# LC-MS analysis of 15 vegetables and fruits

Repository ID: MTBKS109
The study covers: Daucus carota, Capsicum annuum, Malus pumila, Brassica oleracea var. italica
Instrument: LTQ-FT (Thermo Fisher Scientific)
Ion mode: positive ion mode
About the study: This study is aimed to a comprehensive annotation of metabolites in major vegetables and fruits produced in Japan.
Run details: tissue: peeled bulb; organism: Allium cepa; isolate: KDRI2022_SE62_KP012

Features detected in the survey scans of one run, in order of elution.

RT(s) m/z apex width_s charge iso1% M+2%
5662 440.268 3.7e3 22 - - -
5662 355.323 3.6e3 22 - - -
5666 653.514 9.9e3 98 - - -
5666 190.050 7.7e3 45 - - -
5666 681.486 5.5e3 81 - - -
5666 548.619 2.9e3 38 - - -
5670 669.179 4.8e3 52 - - -
5674 271.188 4.4e3 86 - - -
5677 708.507 5.2e3 73 - - -
5677 745.507 4.5e3 38 - - -
5677 484.401 3.1e3 49 - - -
5677 429.091 2.7e3 38 - - -
5677 298.246 2.7e3 54 - - -
5677 352.198 2.6e3 52 - - -
5680 542.315 5.6e3 83 - - -
5680 637.533 5.4e3 52 - - -
5680 632.400 4.9e3 27 - - -
5680 520.318 3.5e3 38 - - -
5680 528.306 2.9e3 38 - - -
5680 261.088 2.7e3 22 - - -
5680 548.611 2.7e3 47 - - -
5680 431.249 2.6e3 26 - - -
5680 346.281 2.5e3 30 - - -
5683 727.338 6.9e3 34 - - -
5683 582.352 4.1e3 55 - - -
5687 737.227 4.8e3 51 - - -
5687 526.317 3.5e3 30 - - -
5692 494.293 3.4e3 91 - - -
5692 309.262 2.6e3 46 - - -
5696 1075.320 6.0e3 62 - - -
5696 612.363 3.5e3 55 - - -
5700 634.453 4.7e3 37 - - -
5700 412.253 4.1e3 33 - - -
5700 280.263 2.5e3 24 - - -
5703 406.244 4.6e3 37 - - -
5703 573.491 3.2e3 62 - - -
5703 464.289 2.5e3 29 - - -
5706 747.867 3.7e3 42 - - -
5706 478.295 3.5e3 44 - - -
5706 401.287 2.6e3 21 - - -
